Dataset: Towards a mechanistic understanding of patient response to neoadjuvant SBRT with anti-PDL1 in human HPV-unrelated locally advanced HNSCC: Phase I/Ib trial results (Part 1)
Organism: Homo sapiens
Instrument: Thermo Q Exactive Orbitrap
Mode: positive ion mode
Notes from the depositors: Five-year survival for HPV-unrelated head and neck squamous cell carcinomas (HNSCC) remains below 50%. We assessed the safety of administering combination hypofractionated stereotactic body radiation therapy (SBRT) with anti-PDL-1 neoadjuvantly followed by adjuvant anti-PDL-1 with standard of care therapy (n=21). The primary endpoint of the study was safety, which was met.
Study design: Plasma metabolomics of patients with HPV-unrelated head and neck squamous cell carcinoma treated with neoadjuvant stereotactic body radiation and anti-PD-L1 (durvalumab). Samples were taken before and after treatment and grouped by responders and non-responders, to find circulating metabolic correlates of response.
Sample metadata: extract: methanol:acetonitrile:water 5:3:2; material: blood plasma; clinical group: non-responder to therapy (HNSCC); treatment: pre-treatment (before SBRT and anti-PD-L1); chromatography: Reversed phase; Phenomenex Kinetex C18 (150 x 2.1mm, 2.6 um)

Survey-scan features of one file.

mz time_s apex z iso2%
633.149 37 1.8e5 - -
719.338 37 1.8e5 - -
795.312 37 1.7e5 2 -
336.015 37 1.7e5 - -
711.351 37 1.7e5 - -
727.325 37 1.6e5 2 -
406.952 37 1.5e5 - -
872.830 37 1.5e5 - -
560.131 37 1.5e5 - -
502.086 37 1.4e5 - -
600.881 37 1.3e5 - -
216.015 37 1.3e5 - -
708.804 37 1.2e5 - -
195.099 37 1.0e5 - -
818.771 37 3.2e5 - -
930.784 37 3.0e5 1 -
750.784 37 3.0e5 - -
396.871 37 3.0e5 - -
197.101 37 2.9e5 - -
546.822 37 2.7e5 - -
700.816 37 2.6e5 - -
658.836 37 2.4e5 - -
79.990 37 2.0e5 - -
192.910 37 1.8e5 - -
328.884 37 1.7e5 - -
624.844 37 1.6e5 - -
490.913 37 1.1e5 - -
342.860 37 2.2e5 - -
192.074 37 1.5e5 - -
189.134 37 1.2e5 - -
84.912 37 1.2e5 - -
308.954 38 3.0e5 - -
275.001 38 3.0e5 - -
410.976 38 2.9e5 - -
192.998 38 2.0e5 - -
165.988 38 2.0e5 - -
301.963 38 1.6e5 - -
137.071 38 3.0e5 - -
180.003 38 3.0e5 - -
237.973 38 2.8e5 - -
355.001 38 2.4e5 - -
202.006 38 2.3e5 - -
288.054 38 2.2e5 - -
284.994 38 1.5e5 - -
300.988 38 1.5e5 - -
306.976 38 1.2e5 - -
209.012 38 1.1e5 - -
170.042 38 2.8e5 - -
139.531 38 2.6e5 - -
519.090 38 2.5e5 - -
298.052 38 2.3e5 - -
126.055 38 2.2e5 - -
352.897 38 2.2e5 - -
315.066 38 2.2e5 - -
171.076 38 2.1e5 - -
473.085 38 2.1e5 - -
249.045 38 2.0e5 - -
130.526 38 2.0e5 - -
236.041 38 1.9e5 - -
221.064 38 1.7e5 - -
103.039 38 1.6e5 - -
214.057 38 1.4e5 - -
420.884 38 1.3e5 - -
280.995 38 9.1e4 - -
157.061 39 2.9e5 - -
328.998 39 2.7e5 - -
248.999 39 2.2e5 - -
117.068 39 3.1e5 - -
98.919 39 2.4e5 - -
112.896 39 2.3e5 - -
325.055 39 2.1e5 - -
276.985 39 1.8e5 - -
501.029 39 1.4e5 - -
181.008 39 1.3e5 - -
109.029 39 9.1e4 - -
173.042 40 3.2e5 - -
219.047 40 2.9e5 - -
134.027 40 2.9e5 - -
113.035 40 2.9e5 - -
414.045 40 2.8e5 - -
215.139 40 2.8e5 - -
157.097 40 2.6e5 - -
88.113 40 2.6e5 - -
294.003 40 2.5e5 - -
172.133 40 2.4e5 - -
264.950 40 2.3e5 - -
261.045 40 2.3e5 - -
214.051 40 2.3e5 - -
231.097 40 2.2e5 - -
124.076 40 2.0e5 - -
255.037 40 1.8e5 - -
294.014 40 1.8e5 - -
236.998 40 1.6e5 - -
149.045 40 1.3e5 - -
80.050 40 1.2e5 - -
174.149 40 1.2e5 - -
143.081 40 1.1e5 - -
112.076 40 1.1e5 - -
174.112 40 9.7e4 - -
141.958 40 9.5e4 - -
288.929 40 8.8e4 - -
272.955 40 2.7e5 - -
114.055 40 2.6e5 - -
154.990 40 2.5e5 - -
187.096 40 2.5e5 - -
115.039 40 2.5e5 - -
69.071 40 1.7e5 - -
152.071 40 1.5e5 - -
154.084 40 1.5e5 - -
115.051 40 1.3e5 - -
112.051 40 1.3e5 - -
101.060 40 1.1e5 - -
87.045 40 1.1e5 - -
115.076 40 1.0e5 - -
151.035 40 2.9e5 - -
232.154 40 2.5e5 - -
175.048 40 2.5e5 - -
199.046 40 1.7e5 - -
162.058 40 1.4e5 - -
111.537 40 1.2e5 - -
108.045 40 9.9e4 - -
149.060 40 9.7e4 - -
306.049 40 8.3e4 - -
320.966 41 2.7e5 - -
178.009 41 2.3e5 - -
158.003 41 2.0e5 - -
257.074 41 1.8e5 - -
312.952 41 1.6e5 - -
261.130 41 1.3e5 - -
178.134 41 8.9e4 - -
168.066 41 7.9e4 - -
139.988 41 7.1e4 - -
243.027 41 6.9e4 - -
205.097 41 3.0e5 - -
100.040 41 7.3e4 - -
188.071 41 2.6e5 - -
162.076 41 2.2e5 - -
183.974 41 1.8e5 - -
338.985 41 1.7e5 - -
122.547 41 1.6e5 - -
582.206 41 1.6e5 1 -
222.888 41 1.5e5 - -
332.958 41 1.5e5 - -
316.994 41 1.3e5 - -
124.938 41 1.3e5 - -
134.039 41 1.2e5 - -
111.021 41 1.2e5 - -
215.128 41 1.2e5 - -
235.165 41 1.1e5 - -
307.997 41 1.0e5 - -
139.075 41 1.0e5 - -
200.907 41 9.9e4 - -
240.180 41 9.8e4 - -
296.020 41 9.4e4 - -
310.113 41 8.3e4 - -
122.060 41 7.5e4 - -
519.138 41 6.9e4 - -
199.180 41 6.8e4 - -
301.029 41 6.7e4 - -
192.050 41 5.6e4 - -
156.065 41 5.5e4 - -
155.081 41 4.4e4 - -
261.037 42 2.8e5 - -
146.081 42 2.0e5 - -
445.119 42 1.8e5 - -
373.097 42 1.4e5 - -
278.880 42 1.4e5 - -
255.231 42 1.0e5 - -
225.016 42 6.4e4 - -
214.122 42 4.6e4 - -
228.232 42 4.3e4 - -
144.138 42 5.4e4 - -
105.091 42 5.3e4 - -
137.071 42 3.8e4 - -
86.061 42 2.9e5 - -
218.984 42 2.1e5 - -
240.925 42 1.6e5 - -
84.058 42 1.5e5 - -
116.011 42 1.4e5 - -
100.989 42 1.1e5 - -
212.043 42 1.0e5 - -
267.012 42 9.8e4 - -
385.980 42 6.8e4 - -
203.006 42 4.5e4 - -
610.183 42 4.5e4 - -
345.962 42 4.4e4 - -
69.034 42 4.4e4 - -
584.204 42 3.9e4 - -
191.102 43 3.1e5 - -
120.966 43 3.0e5 - -
177.087 43 2.4e5 - -
84.056 43 1.8e5 - -
323.980 43 1.5e5 - -
156.984 43 1.4e5 - -
205.082 43 1.3e5 - -
81.018 43 1.3e5 - -
263.123 43 9.8e4 - -
139.112 43 6.8e4 - -
98.061 43 6.7e4 - -
298.081 43 6.7e4 - -
